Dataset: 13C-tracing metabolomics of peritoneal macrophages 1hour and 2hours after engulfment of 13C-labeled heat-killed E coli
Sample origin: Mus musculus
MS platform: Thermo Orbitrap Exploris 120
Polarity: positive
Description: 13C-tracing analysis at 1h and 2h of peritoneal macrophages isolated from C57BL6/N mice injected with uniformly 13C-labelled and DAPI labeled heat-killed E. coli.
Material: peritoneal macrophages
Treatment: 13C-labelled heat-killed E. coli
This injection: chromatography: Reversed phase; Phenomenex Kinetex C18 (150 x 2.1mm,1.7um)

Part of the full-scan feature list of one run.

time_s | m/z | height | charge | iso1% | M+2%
103 | 434.033 | 3.1e5 | - | - | -
103 | 542.040 | 3.0e5 | 2 | 55 | -
103 | 445.642 | 2.9e5 | - | - | -
103 | 434.234 | 2.0e5 | - | - | -
103 | 281.113 | 2.0e5 | - | - | -
103 | 461.247 | 1.8e5 | - | - | -
103 | 529.579 | 1.6e5 | - | - | -
103 | 523.258 | 1.5e5 | - | - | -
103 | 199.108 | 1.5e5 | - | - | -
103 | 523.007 | 1.3e5 | - | - | -
103 | 295.129 | 1.2e5 | - | - | -
103 | 459.846 | 1.2e5 | - | - | -
103 | 459.645 | 1.2e5 | - | - | -
103 | 599.315 | 1.2e5 | - | - | -
103 | 519.486 | 1.1e5 | - | - | -
103 | 570.315 | 1.1e5 | - | - | -
103 | 574.557 | 8.8e4 | - | - | -
103 | 648.604 | 8.1e4 | - | - | -
103 | 448.257 | 6.6e4 | - | - | -
103 | 741.733 | 6.3e4 | 3 | 116 | -
103 | 471.258 | 6.0e4 | - | - | -
103 | 601.315 | 5.9e4 | - | - | -
103 | 517.526 | 1.1e6 | 2 | 47 | -
103 | 517.277 | 9.1e5 | 2 | 102 | -
103 | 556.800 | 4.5e5 | - | - | -
103 | 237.123 | 3.6e5 | - | - | -
103 | 280.186 | 3.3e5 | 3 | 43 | -
103 | 689.368 | 2.4e5 | 3 | 111 | -
103 | 445.842 | 1.9e5 | - | - | -
103 | 283.175 | 1.7e5 | - | - | -
103 | 648.855 | 1.3e5 | - | - | -
103 | 557.301 | 1.3e5 | - | - | -
103 | 519.084 | 1.2e5 | - | - | -
103 | 150.128 | 9.3e4 | - | - | -
103 | 574.055 | 7.3e4 | - | - | -
103 | 419.775 | 6.1e4 | - | - | -
103 | 630.324 | 5.0e4 | - | - | -
103 | 508.527 | 7.4e5 | - | - | -
103 | 676.698 | 4.9e5 | 3 | 115 | -
103 | 84.081 | 3.9e5 | - | - | -
103 | 561.625 | 2.7e5 | - | - | -
103 | 540.040 | 2.5e5 | - | - | -
103 | 599.391 | 2.3e5 | - | - | -
103 | 217.155 | 2.2e5 | - | - | -
103 | 541.950 | 1.7e5 | - | - | -
103 | 540.291 | 1.4e5 | - | - | -
103 | 745.383 | 1.4e5 | - | - | -
103 | 271.845 | 1.1e5 | 3 | 45 | -
103 | 400.240 | 8.8e4 | 3 | 84 | -
103 | 551.278 | 7.8e4 | - | - | -
103 | 521.280 | 7.0e4 | - | - | -
103 | 309.536 | 5.6e4 | - | - | -
104 | 263.143 | 6.2e5 | - | - | -
104 | 295.165 | 3.7e5 | - | - | -
104 | 654.309 | 3.0e5 | 3 | 95 | -
104 | 344.228 | 2.2e5 | - | - | -
104 | 329.150 | 2.1e5 | - | - | -
104 | 745.183 | 1.5e5 | - | - | -
104 | 744.982 | 1.5e5 | - | - | -
104 | 328.199 | 1.0e5 | - | - | -
104 | 753.875 | 1.0e5 | - | - | -
104 | 342.875 | 9.2e4 | 3 | 99 | -
104 | 739.387 | 7.4e4 | - | - | -
104 | 546.956 | 7.2e4 | - | - | -
104 | 745.583 | 7.0e4 | - | - | -
104 | 302.207 | 6.3e4 | - | - | -
104 | 278.186 | 5.6e4 | - | - | -
104 | 609.802 | 8.6e4 | - | - | -
104 | 765.400 | 7.9e4 | - | - | -
104 | 747.049 | 7.5e4 | - | - | -
104 | 576.291 | 6.4e4 | - | - | -
104 | 618.329 | 6.4e4 | - | - | -
104 | 636.044 | 6.3e4 | - | - | -
104 | 890.063 | 5.6e4 | - | - | -
104 | 350.207 | 3.6e5 | 2 | 32 | -
104 | 332.872 | 2.9e5 | 3 | 47 | -
104 | 372.220 | 1.6e5 | 2 | 39 | -
104 | 741.886 | 8.9e4 | - | - | -
104 | 634.554 | 8.7e4 | - | - | -
104 | 747.215 | 8.6e4 | - | - | -
104 | 834.410 | 2.8e5 | - | - | -
104 | 848.818 | 2.8e5 | - | - | -
104 | 849.019 | 2.6e5 | - | - | -
104 | 848.617 | 2.4e5 | 1 | 29 | -
104 | 849.219 | 1.9e5 | - | - | -
104 | 846.016 | 1.6e5 | - | - | -
104 | 834.210 | 1.5e5 | 1 | 76 | -
104 | 849.419 | 1.1e5 | - | - | -
104 | 846.416 | 1.0e5 | - | - | -
104 | 848.417 | 9.8e4 | - | - | -
104 | 693.368 | 9.2e4 | - | - | -
104 | 586.320 | 6.4e4 | - | - | -
105 | 809.199 | 1.2e6 | - | - | -
105 | 809.400 | 7.7e5 | - | - | -
105 | 808.598 | 5.3e5 | 1 | 69 | -
105 | 834.611 | 3.8e5 | - | - | -
105 | 834.811 | 2.7e5 | - | - | -
105 | 835.011 | 1.8e5 | - | - | -
105 | 820.412 | 2.9e5 | - | - | -
105 | 820.011 | 2.8e5 | - | - | -
105 | 820.612 | 1.7e5 | - | - | -
105 | 846.216 | 1.3e5 | - | - | -
105 | 845.818 | 1.2e5 | - | - | -
105 | 845.617 | 8.6e4 | 1 | 80 | -
105 | 357.215 | 9.8e5 | 2 | 40 | -
105 | 820.211 | 2.9e5 | - | - | -
105 | 819.811 | 1.2e5 | 1 | 62 | -
105 | 432.280 | 1.2e5 | - | - | -
105 | 810.417 | 1.1e5 | - | - | -
105 | 420.727 | 9.2e4 | - | - | -
105 | 297.127 | 8.1e4 | - | - | -
105 | 388.254 | 6.9e4 | - | - | -
106 | 476.307 | 1.3e5 | - | - | -
106 | 520.333 | 1.3e5 | - | - | -
106 | 713.423 | 1.2e5 | - | - | -
106 | 243.170 | 6.9e4 | - | - | -
106 | 245.186 | 9.7e5 | 1 | 13 | -
106 | 882.894 | 3.7e5 | 2 | 80 | -
106 | 559.345 | 2.0e5 | - | - | -
106 | 342.239 | 1.8e5 | - | - | -
106 | 750.045 | 1.7e5 | - | - | -
106 | 889.901 | 1.6e5 | 2 | 114 | -
106 | 866.691 | 1.5e5 | 2 | 74 | -
106 | 714.425 | 1.4e5 | - | - | -
106 | 313.155 | 3.7e5 | - | - | -
106 | 710.611 | 2.9e5 | 2 | 55 | -
106 | 710.360 | 2.6e5 | 2 | 92 | -
106 | 868.516 | 2.1e5 | - | - | -
106 | 870.195 | 1.6e5 | 2 | 102 | -
106 | 866.942 | 1.4e5 | - | - | -
106 | 171.993 | 1.3e5 | - | - | -
106 | 789.416 | 1.1e5 | - | - | -
106 | 835.408 | 9.8e4 | - | - | -
106 | 189.148 | 7.1e5 | - | - | -
106 | 158.961 | 5.8e5 | - | - | -
106 | 176.143 | 4.3e5 | - | - | -
106 | 318.181 | 3.4e5 | - | - | -
106 | 660.096 | 2.6e5 | - | - | -
106 | 659.845 | 2.0e5 | 2 | 100 | -
106 | 201.008 | 1.9e5 | - | - | -
106 | 253.141 | 1.9e5 | - | - | -
106 | 870.446 | 1.8e5 | 2 | 62 | -
106 | 835.072 | 1.7e5 | - | - | -
106 | 663.851 | 1.4e5 | - | - | -
106 | 708.828 | 1.3e5 | 2 | 89 | -
106 | 757.888 | 1.2e5 | - | - | -
106 | 737.369 | 1.1e5 | - | - | -
106 | 213.148 | 1.1e5 | - | - | -
106 | 679.927 | 9.9e4 | - | - | -
106 | 153.127 | 8.1e4 | - | - | -
107 | 171.138 | 1.1e6 | - | - | -
107 | 211.130 | 4.5e5 | - | - | -
107 | 459.257 | 2.4e5 | - | - | -
107 | 781.764 | 2.3e5 | - | - | -
107 | 186.956 | 2.2e5 | - | - | -
107 | 158.003 | 2.0e5 | - | - | -
107 | 663.599 | 1.7e5 | - | - | -
107 | 215.125 | 1.4e5 | - | - | -
107 | 781.715 | 1.3e5 | - | - | -
107 | 260.186 | 2.1e5 | - | - | -
107 | 180.066 | 2.1e5 | - | - | -
107 | 176.972 | 1.2e5 | - | - | -
107 | 744.777 | 1.2e5 | - | - | -
107 | 663.349 | 9.6e4 | - | - | -
107 | 141.114 | 2.8e5 | - | - | -
107 | 200.972 | 1.7e5 | - | - | -
107 | 183.988 | 1.3e5 | - | - | -
107 | 98.014 | 1.2e5 | - | - | -
107 | 259.202 | 5.2e5 | - | - | -
107 | 363.238 | 3.3e5 | - | - | -
107 | 239.175 | 2.5e5 | - | - | -
107 | 781.816 | 2.1e5 | - | - | -
107 | 355.064 | 1.5e5 | - | - | -
107 | 155.991 | 1.4e5 | - | - | -
107 | 154.967 | 1.3e5 | - | - | -
107 | 172.977 | 1.0e5 | - | - | -
107 | 128.951 | 9.9e4 | - | - | -
108 | 77.999 | 4.3e5 | - | - | -
108 | 199.988 | 1.8e5 | - | - | -
108 | 100.011 | 1.6e5 | - | - | -
108 | 181.996 | 1.5e5 | - | - | -
108 | 203.085 | 1.4e5 | - | - | -
108 | 823.015 | 1.2e5 | - | - | -
108 | 131.930 | 1.2e5 | - | - | -
108 | 191.001 | 1.1e5 | - | - | -
108 | 100.076 | 1.9e5 | - | - | -
108 | 126.972 | 1.7e5 | - | - | -
108 | 293.186 | 1.6e5 | - | - | -
108 | 255.157 | 1.4e5 | - | - | -
108 | 283.263 | 1.3e5 | - | - | -
108 | 125.964 | 9.3e4 | - | - | -
108 | 204.105 | 3.6e5 | - | - | -
108 | 110.519 | 3.4e5 | - | - | -
108 | 117.960 | 2.3e5 | - | - | -
108 | 87.004 | 2.2e5 | - | - | -
108 | 125.986 | 1.8e5 | - | - | -
108 | 169.977 | 1.3e5 | - | - | -
108 | 112.528 | 9.6e4 | - | - | -
109 | 99.014 | 1.1e6 | - | - | -
109 | 159.969 | 5.5e5 | - | - | -
